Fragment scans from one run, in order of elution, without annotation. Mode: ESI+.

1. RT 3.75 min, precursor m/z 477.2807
- +++ (30-100%): 116.0763; 120.0868; 187.1493
- ++ (10-30%): 188.1527; 215.1440; 263.1438
- + (0-10%): 70.0721; 86.1033; 101.0775; 103.0595; 117.0782; 121.0897; 126.0280; 136.0814; 141.1079; 142.1280; 143.1248; 147.1213; 157.1069; 169.1391; 175.1179; 193.1277; 216.1469; 264.1467; 353.2496; 354.2321; 362.2118; 407.2292

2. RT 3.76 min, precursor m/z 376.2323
- +++ (30-100%): 86.1031; 120.0869; 263.1435
- ++ (10-30%): 70.0722; 110.0776; 166.0928; 172.1222; 217.1409; 219.1552; 229.1584; 264.1476; 303.1447
- + (0-10%): 84.0875; 104.0582; 121.0904; 130.0926; 135.1244; 143.1240; 169.1384; 183.1550; 188.0797; 201.1324; 211.1518; 233.1692; 235.0876; 245.1396; 279.1743; 304.1509

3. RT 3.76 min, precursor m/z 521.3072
- +++ (30-100%): 116.0758; 118.0923; 120.0873; 231.1755; 259.1705; 263.1441
- ++ (10-30%): 86.1026; 100.0822; 136.0822; 147.1200; 159.0966; 201.1294; 211.1497; 229.1607; 232.1774; 239.1445; 406.2357
- + (0-10%): 84.0883; 110.0767; 128.0768; 129.1081; 130.0924; 173.1326; 200.1457; 233.1696; 260.1742; 261.1684; 264.1498

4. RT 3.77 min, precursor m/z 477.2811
- +++ (30-100%): 116.0765; 120.0866; 187.1496
- ++ (10-30%): 86.1030; 188.1526; 215.1441; 263.1436
- + (0-10%): 70.0728; 101.0777; 110.0766; 117.0802; 121.0904; 126.0277; 136.0816; 142.1288; 143.1241; 147.1210; 158.1034; 159.0975; 169.1393; 175.1215; 180.1080; 213.1631; 216.1474; 264.1481; 354.2339; 362.2131; 407.2283

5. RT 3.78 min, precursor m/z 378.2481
- +++ (30-100%): 120.0868
- ++ (10-30%): 86.1037; 172.1202; 185.1714; 217.1417; 219.1541; 263.1438; 279.1748
- + (0-10%): 70.0723; 72.0881; 103.0610; 104.0590; 105.0758; 110.0778; 121.0909; 132.1090; 147.1205; 149.0651; 166.0921; 169.1404; 186.1764; 193.1319; 213.1668; 218.1416; 229.1611; 233.1703; 264.1446; 280.1757

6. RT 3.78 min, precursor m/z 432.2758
- +++ (30-100%): 86.1034; 136.0815; 159.0966; 187.1121; 215.1086; 273.1293; 279.1019
- ++ (10-30%): 72.0879; 120.0870; 129.1071; 130.0925; 137.0835; 147.1188; 170.0669; 173.1343; 249.1648; 251.1063; 260.2025; 328.1888; 378.1688
- + (0-10%): 70.0734; 110.0779; 116.0764; 130.0694; 201.1274; 213.1657; 233.0965; 274.1306

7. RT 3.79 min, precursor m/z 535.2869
- +++ (30-100%): 116.0766; 120.0865; 132.0712; 225.1651; 245.1543; 263.1436; 273.1488
- ++ (10-30%): 86.1026; 130.0923; 136.0819; 246.1576; 253.1599; 264.1477
- + (0-10%): 86.0666; 110.0772; 112.0816; 133.0762; 159.0960; 173.1338; 201.1284; 226.1663; 233.1673; 243.1738; 271.1714; 274.1511; 279.1380; 420.2171; 533.2648

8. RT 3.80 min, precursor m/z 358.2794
- +++ (30-100%): 86.1032
- ++ (10-30%): 199.1864; 245.1916
- + (0-10%): 69.0791; 87.1042; 93.0771; 96.0507; 105.0770; 110.0771; 112.0836; 120.0872; 123.0505; 130.0918; 131.0532; 132.1068; 133.1072; 144.0869; 145.1059; 147.1226; 162.0601; 175.1219; 188.1493; 191.0767; 196.1030; 204.0681; 220.1336; 227.1812; 289.1743

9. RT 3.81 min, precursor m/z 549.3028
- +++ (30-100%): 116.0764; 146.0868; 259.1698; 263.1435; 287.1648
- ++ (10-30%): 100.0819; 120.0867; 239.1804; 260.1742
- + (0-10%): 86.1030; 121.0895; 126.0976; 144.1071; 147.0905; 156.0729; 159.0973; 213.1647; 240.1835; 241.1580; 257.1907; 261.1697; 264.1473; 267.1754; 269.1574; 285.1856; 288.1669; 414.2423; 434.2336

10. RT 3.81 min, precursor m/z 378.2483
- +++ (30-100%): 86.1033; 120.0866; 185.1703
- ++ (10-30%): 70.0714; 72.0881; 110.0771; 132.0875; 149.0658; 153.0611; 159.0968; 160.0997; 166.0904; 217.1424; 229.1598
- + (0-10%): 91.0607; 130.0714; 133.1066; 136.0834; 147.1197; 159.1242; 170.0659; 171.0701; 172.1217; 175.1196; 193.1267; 219.1531; 263.1406; 279.1740

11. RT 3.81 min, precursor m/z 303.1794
- +++ (30-100%): 180.1074
- ++ (10-30%): 124.0808; 138.0970; 181.1103
- + (0-10%): 84.0870; 91.0589; 96.0873; 109.1074; 110.0781; 119.0920; 120.0874; 121.1071; 130.0728; 131.0924; 133.0733; 144.0999; 146.0681; 147.0853; 162.0611; 163.1155; 164.0732; 164.1231; 166.0931; 173.1048; 199.0766; 202.0483; 286.0501; 301.0762

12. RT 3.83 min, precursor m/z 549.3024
- +++ (30-100%): 146.0870; 259.1702; 263.1439; 287.1646
- ++ (10-30%): 100.0822; 116.0766; 120.0866; 239.1803; 260.1736
- + (0-10%): 86.1031; 117.0804; 121.0900; 126.0987; 144.1073; 147.0899; 156.0723; 159.0974; 173.0977; 213.1652; 233.1691; 240.1837; 241.1602; 261.1719; 264.1472; 267.1742; 269.1540; 288.1676; 434.2312

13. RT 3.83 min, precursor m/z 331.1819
- +++ (30-100%): 259.1563
- + (0-10%): 86.1039; 107.0556; 110.0749; 120.0867; 133.1068; 135.1262; 137.1037; 143.0912; 145.1098; 157.1065; 159.1228; 163.1200; 170.1143; 185.1407; 195.1227; 201.1171; 209.1349; 225.1679; 241.2013; 251.1854; 259.2088; 260.1592; 261.1626; 269.1913; 287.2080; 294.0524; 315.2067

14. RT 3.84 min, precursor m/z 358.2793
- +++ (30-100%): 86.1033; 199.1856
- ++ (10-30%): 107.0917; 110.0771; 245.1923
- + (0-10%): 81.0768; 84.0868; 103.0618; 105.0784; 119.0911; 120.0864; 123.1221; 126.1003; 135.1226; 137.0641; 145.0533; 146.0659; 147.1219; 151.1185; 162.1017; 170.0659; 173.1389; 180.1099; 202.1128; 204.0681; 206.0492; 225.1068; 244.1618

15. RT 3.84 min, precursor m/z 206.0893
- +++ (30-100%): 128.0551; 146.0658
- ++ (10-30%): 132.0497
- + (0-10%): 118.0710; 129.0568; 133.0519; 145.0702; 147.0699

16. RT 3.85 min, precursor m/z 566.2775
- +++ (30-100%): 86.1024; 110.0780; 116.0766; 120.0874; 130.0708; 136.0817; 159.0976; 162.0835; 233.1553; 275.1656
- ++ (10-30%): 160.1012; 166.0901; 173.1346; 180.1082; 185.1689; 187.0926; 187.1519; 197.1325; 229.1606; 234.1394; 235.1223; 243.0950; 263.1435; 272.1807; 286.1430; 303.1614; 331.1572; 484.3021

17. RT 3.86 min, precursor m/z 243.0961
- +++ (30-100%): 170.0770; 172.0925; 198.0715; 216.0820; 243.0923
- ++ (10-30%): 130.0715; 145.0818; 200.0872
- + (0-10%): 91.0605; 103.0597; 110.0755; 118.0715; 131.0752; 143.0668; 146.0837; 157.0715; 158.0755; 171.0779; 173.0947; 182.0771; 190.1026; 197.0884; 199.0737; 199.1027; 201.0901; 217.0837; 218.0908; 225.0820

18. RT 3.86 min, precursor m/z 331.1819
- +++ (30-100%): 259.1561; 331.1772
- ++ (10-30%): 269.1956
- + (0-10%): 95.0918; 105.0752; 107.0558; 107.0935; 109.1080; 110.0769; 119.0924; 121.1080; 137.1019; 155.0916; 159.1207; 161.1029; 173.1369; 175.1181; 183.1232; 185.1366; 211.1520; 223.1602; 241.2013; 251.1827; 257.1934; 259.2107; 260.1617; 273.1710; 287.2056

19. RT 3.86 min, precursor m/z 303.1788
- +++ (30-100%): 180.1082
- ++ (10-30%): 120.0873; 124.0814; 138.0969; 181.1117
- + (0-10%): 79.0627; 84.0894; 86.1026; 93.0759; 97.0714; 107.0909; 110.0778; 121.0938; 125.0890; 133.1080; 134.1014; 136.0807; 136.1194; 147.0853; 147.1209; 162.0978; 164.0741; 169.1308; 171.1208; 175.1170; 189.0993; 199.1207; 243.0934

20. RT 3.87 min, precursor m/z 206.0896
- +++ (30-100%): 146.0657
- ++ (10-30%): 128.0551; 132.0499
- + (0-10%): 91.0594; 107.0555; 118.0709; 128.0350; 133.0537; 144.0539; 147.0698

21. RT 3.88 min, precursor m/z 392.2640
- +++ (30-100%): 86.1030; 199.1863
- ++ (10-30%): 130.0701; 159.0975; 180.1076
- + (0-10%): 81.0774; 93.0765; 109.1064; 110.0776; 119.0926; 120.0865; 123.1233; 132.0847; 135.1248; 136.0817; 144.0876; 145.0901; 146.0661; 147.0832; 147.1219; 149.1366; 160.1001; 166.0934; 170.0676; 171.1221; 197.1326; 245.0953; 279.1768

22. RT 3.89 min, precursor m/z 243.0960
- +++ (30-100%): 172.0924; 198.0715; 216.0819; 243.0933
- ++ (10-30%): 145.0831; 170.0748
- + (0-10%): 103.0601; 104.0574; 110.0756; 130.0695; 157.0719; 171.0798; 173.0945; 190.1038; 199.0769; 200.0859; 217.0815

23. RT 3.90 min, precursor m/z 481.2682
- +++ (30-100%): 85.0352; 126.0280; 356.2472; 481.2620
- ++ (10-30%): 86.1031; 110.0775; 120.0865; 144.1074; 149.1371; 156.0829; 167.1489; 173.1346; 180.1080; 201.1293; 231.1648; 269.1797; 302.1465; 315.1830; 357.2511
- + (0-10%): 129.1079; 136.0817; 187.1492; 225.1640; 276.1281; 297.1758; 320.1561; 355.2630; 356.0837

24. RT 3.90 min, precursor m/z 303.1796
- +++ (30-100%): 180.1075
- ++ (10-30%): 107.0566; 120.0862; 124.0806
- + (0-10%): 86.1037; 91.0603; 97.0726; 107.0921; 109.1073; 110.0768; 110.1001; 119.0901; 121.0938; 123.0850; 125.1017; 131.0904; 134.1008; 144.1439; 145.1077; 146.0628; 146.1015; 147.0500; 159.0886; 162.0614; 170.0675; 181.1101; 199.1170; 255.1190

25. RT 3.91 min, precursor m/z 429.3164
- +++ (30-100%): 86.1030; 120.0863; 157.1390; 185.1347; 427.2289
- ++ (10-30%): 110.0787; 130.0921; 136.0822; 158.1419; 180.1075; 199.1870; 207.1176; 245.1905; 427.2979
- + (0-10%): 70.0731; 72.0863; 84.0881; 132.1068; 147.1203; 159.0961; 162.0596; 173.1344; 186.1371; 203.1427; 229.1590; 235.1153; 309.0880; 409.2251

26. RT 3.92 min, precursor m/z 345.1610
- +++ (30-100%): 273.1353; 345.1566
- ++ (10-30%): 287.1484
- + (0-10%): 70.0710; 86.1018; 95.0941; 105.0746; 107.0900; 110.0761; 120.0864; 121.0695; 133.1074; 137.0647; 145.1084; 147.1243; 159.0982; 166.0917; 182.0921; 194.0873; 215.0966; 215.1322; 251.0832; 274.1428; 285.1673; 299.1078; 309.0902; 327.0995; 343.1739

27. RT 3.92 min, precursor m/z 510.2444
- +++ (30-100%): 357.2287; 510.2368
- ++ (10-30%): 86.1034; 110.0779; 120.0871; 136.0813; 180.1073; 184.0781; 201.1289; 215.1360; 249.1290; 260.0609; 273.1698; 331.2162; 376.1464; 434.1859
- + (0-10%): 132.1071; 157.9954; 166.0923; 169.1385; 185.1706; 188.0406; 197.1344; 279.1790; 318.1072; 358.2326; 394.1589; 452.1919

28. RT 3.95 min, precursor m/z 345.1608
- +++ (30-100%): 273.1360; 345.1581
- ++ (10-30%): 91.0596; 105.0767; 110.0764; 133.1064; 137.0654; 274.1398; 287.1525; 309.0909
- + (0-10%): 86.1051; 107.0925; 123.0870; 129.0738; 131.0930; 145.1057; 147.1214; 151.0491; 151.0818; 162.0997; 183.0613; 215.1279; 285.1659; 299.1070; 310.0953; 327.1033; 328.1638; 337.0689

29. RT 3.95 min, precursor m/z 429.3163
- +++ (30-100%): 86.1031; 157.1384; 180.1088; 185.1339; 245.1909; 427.2354
- ++ (10-30%): 110.0775; 120.0870; 158.1429; 181.1103; 188.0751; 199.1858; 205.1040; 269.1632; 409.2292
- + (0-10%): 84.0870; 130.0913; 132.1103; 133.1061; 136.0786; 141.1104; 147.1223; 157.1011; 159.0948; 241.1145; 267.1174; 299.1090; 309.0898

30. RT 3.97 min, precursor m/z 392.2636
- +++ (30-100%): 86.1029; 120.0868
- ++ (10-30%): 166.0925; 199.1860; 233.1686; 279.1765; 342.2477; 377.2838
- + (0-10%): 87.1060; 93.0745; 95.0910; 107.0924; 110.0767; 121.0894; 121.1062; 135.1232; 147.0861; 147.1218; 149.0648; 159.0972; 167.0791; 175.0784; 180.1066; 183.1203; 201.0962; 201.1289; 215.1127; 359.2730

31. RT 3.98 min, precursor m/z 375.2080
- +++ (30-100%): 303.1815; 375.2027
- ++ (10-30%): 304.1853
- + (0-10%): 86.0993; 95.0905; 109.1079; 110.0762; 119.0884; 120.0855; 121.0688; 123.1222; 126.0994; 129.1083; 130.0726; 132.0875; 135.1240; 144.0857; 159.0981; 170.0648; 180.1051; 245.1387; 261.0013; 273.1620; 273.1909; 279.0128; 294.2475; 305.1856; 317.2004

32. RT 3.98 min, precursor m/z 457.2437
- +++ (30-100%): 206.1226; 229.1587; 309.1859
- ++ (10-30%): 86.1034; 107.0551; 126.0972; 143.1236; 144.1085; 183.1560; 199.1863; 207.1243; 292.1628; 310.1877
- + (0-10%): 70.0720; 84.0888; 110.0769; 116.0763; 120.0876; 130.0914; 159.0932; 180.1075; 187.1506; 197.1327; 215.1454; 230.1652; 291.1767; 330.1616; 454.2910

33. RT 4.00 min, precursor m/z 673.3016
- +++ (30-100%): 343.1682; 344.1769; 673.2916
- ++ (10-30%): 345.1819; 469.2600; 548.2077
- + (0-10%): 86.1032; 159.0991; 173.1365; 177.0605; 187.1502; 199.1841; 201.1281; 215.1414; 229.1220; 267.1754; 272.1754; 281.0103; 282.0134; 325.1579; 346.1836; 411.2233; 468.2519; 470.2650; 471.2689; 549.2121; 550.2095; 671.2712

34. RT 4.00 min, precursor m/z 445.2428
- +++ (30-100%): 137.0654; 250.1484; 267.1748
- ++ (10-30%): 179.0758; 251.1514; 268.1780
- + (0-10%): 72.0876; 86.1031; 89.1137; 120.0860; 138.0683; 151.0811; 180.0792; 206.1224; 249.1645; 252.1539; 269.1827; 301.1572; 445.2367

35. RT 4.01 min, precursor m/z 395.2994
- +++ (30-100%): 86.1027; 120.0859; 147.0864; 175.0798; 243.1788; 271.1733; 342.2479; 359.2737; 360.2588; 377.2828; 395.2948
- ++ (10-30%): 72.0881; 93.0763; 121.1077; 135.0851; 149.1382; 151.0799; 159.0897; 161.1012; 163.0835; 173.1027; 187.1155; 201.0970; 206.1251; 215.1129; 253.1621; 375.2666; 378.2882

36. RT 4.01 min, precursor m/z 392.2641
- +++ (30-100%): 86.1026; 120.0865; 233.1693; 317.1611; 318.1652; 342.2480; 359.2729; 377.2841; 390.1865
- ++ (10-30%): 72.0869; 81.0777; 107.0905; 109.1069; 121.0901; 121.1072; 133.1078; 147.0859; 147.1200; 149.0650; 163.0827; 169.1051; 175.0818; 199.1860; 215.1109; 243.1790; 271.1729; 360.2550; 389.1819

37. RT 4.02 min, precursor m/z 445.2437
- +++ (30-100%): 137.0653; 250.1483; 267.1750
- ++ (10-30%): 179.0761; 251.1515; 268.1778
- + (0-10%): 72.0878; 89.1137; 114.0974; 120.0864; 122.0418; 138.0698; 140.0767; 151.0816; 173.1342; 180.0788; 206.1238; 249.1653; 252.1540; 253.1599; 269.1829

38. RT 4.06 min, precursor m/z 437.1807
- +++ (30-100%): 378.1000; 420.1469
- ++ (10-30%): 366.1024; 379.1012; 421.1512
- + (0-10%): 72.0879; 86.1032; 120.0872; 121.0725; 136.0830; 143.1244; 159.0954; 167.0761; 180.1077; 181.0551; 191.1142; 228.1448; 256.1370; 263.0885; 274.1546; 306.0585; 346.0736; 348.0918; 349.0714; 350.0786; 367.1054; 380.1018; 435.2147

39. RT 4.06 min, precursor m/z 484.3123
- +++ (30-100%): 110.0779; 156.0829; 438.2976
- ++ (10-30%): 86.1025; 120.0860; 159.0965; 180.1067; 206.1212; 420.2906; 439.2962; 440.3103; 466.2924; 482.2921
- + (0-10%): 95.0664; 111.0801; 112.0937; 129.1118; 136.0837; 149.1373; 159.1237; 171.1237; 175.0931; 215.1460; 229.1601; 263.1474; 293.2148; 441.3180; 467.2926

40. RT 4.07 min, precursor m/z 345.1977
- +++ (30-100%): 273.1718
- ++ (10-30%): 274.1754
- + (0-10%): 130.0710; 215.1303; 228.0539; 275.1787; 309.0931

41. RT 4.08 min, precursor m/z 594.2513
- +++ (30-100%): 335.2410; 460.2543; 478.2649; 479.2685
- ++ (10-30%): 126.0277; 208.0691; 227.1480; 253.1627; 317.2310; 336.2442; 353.2517; 461.2583
- + (0-10%): 199.1540; 209.0722; 209.1377; 211.1534; 225.1687; 229.1637; 235.1534; 318.2339; 352.1623; 354.2542; 378.1776; 408.2247; 462.2581; 480.2688; 496.2753; 514.2846

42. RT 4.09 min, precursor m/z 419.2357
- +++ (30-100%): 347.2076
- ++ (10-30%): 348.2103
- + (0-10%): 89.0671; 95.0923; 109.0722; 110.0776; 120.0877; 121.1077; 123.0860; 129.1068; 133.1084; 135.0830; 135.1262; 143.1273; 159.1004; 159.1236; 162.0634; 165.0648; 167.0741; 175.0832; 181.0509; 239.1160; 240.1636; 255.1522; 302.1898; 361.2214

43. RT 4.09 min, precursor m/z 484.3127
- +++ (30-100%): 110.0770; 156.0822; 438.3002; 464.3169
- ++ (10-30%): 120.0869; 157.0869; 175.1224; 180.1060; 420.2889; 439.3006; 440.3147; 465.3199; 466.2917; 467.2927; 482.2865; 482.3285
- + (0-10%): 86.1027; 95.0672; 112.0921; 123.0865; 157.1084; 159.0982; 173.1358; 211.1390; 269.1914; 305.1361; 403.2294; 421.2871

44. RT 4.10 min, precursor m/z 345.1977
- +++ (30-100%): 273.1718
- ++ (10-30%): 274.1757
- + (0-10%): 215.1312; 275.1772

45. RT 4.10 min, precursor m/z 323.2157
- +++ (30-100%): 131.0763
- ++ (10-30%): 85.0709; 103.0818; 148.0805
- + (0-10%): 59.0585; 73.0355; 93.0761; 105.0763; 107.0870; 109.1082; 117.0973; 121.1058; 132.0809; 133.1068; 136.0821; 147.0512; 149.0851; 150.0916; 160.0817; 166.0927; 167.0977; 171.1082; 175.1197; 194.0853; 195.0920; 196.0989; 232.0995; 244.1326

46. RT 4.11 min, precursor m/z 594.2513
- +++ (30-100%): 335.2410; 460.2547; 478.2654
- ++ (10-30%): 126.0277; 208.0694; 227.1479; 317.2309; 336.2442; 353.2513; 461.2581; 479.2690
- + (0-10%): 199.1538; 209.1377; 225.1683; 229.1631; 235.1523; 253.1628; 267.1802; 283.2112; 318.2344; 337.2512; 352.1623; 354.2554; 378.1758; 408.2231; 462.2572; 480.2682; 496.2752

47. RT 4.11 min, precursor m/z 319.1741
- +++ (30-100%): 148.0815; 166.0920; 194.0869
- ++ (10-30%): 134.0654; 135.0727; 149.0874; 176.0757
- + (0-10%): 106.0715; 107.0777; 108.0868; 120.0869; 124.0821; 125.0844; 126.0972; 130.0695; 132.0864; 136.0813; 138.0965; 145.1069; 150.0953; 167.0953; 177.0820; 178.0899; 195.0895; 231.1533; 253.1996; 259.1491; 273.1647

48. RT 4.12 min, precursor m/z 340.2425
- +++ (30-100%): 103.0814; 131.0762
- ++ (10-30%): 130.0709; 164.0766; 273.1699
- + (0-10%): 85.0713; 86.1032; 93.0767; 95.0941; 105.0768; 107.0550; 110.0745; 119.0916; 132.0804; 133.1082; 135.0831; 135.1242; 136.0813; 136.1258; 145.1100; 147.1219; 166.0885; 173.1364; 180.0542; 182.0871; 191.1110; 217.0739; 279.1648

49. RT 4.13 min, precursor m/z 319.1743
- +++ (30-100%): 148.0815; 166.0919; 194.0864
- ++ (10-30%): 134.0664; 135.0729; 145.1061; 149.0859; 176.0761
- + (0-10%): 105.0758; 106.0712; 107.0799; 120.0872; 124.0821; 131.0905; 132.0881; 133.1084; 136.0810; 138.0955; 147.1224; 159.1221; 161.1384; 167.0964; 173.1367; 177.0827; 195.0903; 253.2005; 259.1470; 299.2034

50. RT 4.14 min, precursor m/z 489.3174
- +++ (30-100%): 86.1033; 120.0868; 233.1698; 261.1648
- ++ (10-30%): 116.0765; 229.1593; 234.1729
- + (0-10%): 70.0719; 87.1059; 104.0583; 121.0909; 147.1233; 159.1231; 164.0776; 175.1253; 180.1047; 183.1561; 184.0773; 199.1852; 217.1400; 221.0482; 227.1847; 230.1652; 262.1685; 263.1460; 324.1485; 374.2532; 487.3489

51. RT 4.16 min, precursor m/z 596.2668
- +++ (30-100%): 337.2568; 462.2703; 463.2736
- ++ (10-30%): 126.0279; 208.0690; 227.1485; 319.2466; 338.2603
- + (0-10%): 159.1225; 185.1378; 199.1534; 209.1377; 211.1524; 213.1685; 227.1844; 228.1519; 229.1637; 241.2001; 295.2102; 295.2463; 320.2497; 335.2404; 352.1613; 354.1768; 464.2711; 478.2653; 480.2810; 481.2852

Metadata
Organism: Mus musculus
Acquired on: impact
Time: day 35 post-infection
Material: feces
Method: LC-MS C18 positive ESI, maXis Impact
Infection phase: post
Treatment: uninfected control
Extract: 50% methanol
Latitude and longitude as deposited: 32.84 N, 117.26 W
Health: healthy
Keywords: Chagas, fecal, Trypanosoma cruzi
Repository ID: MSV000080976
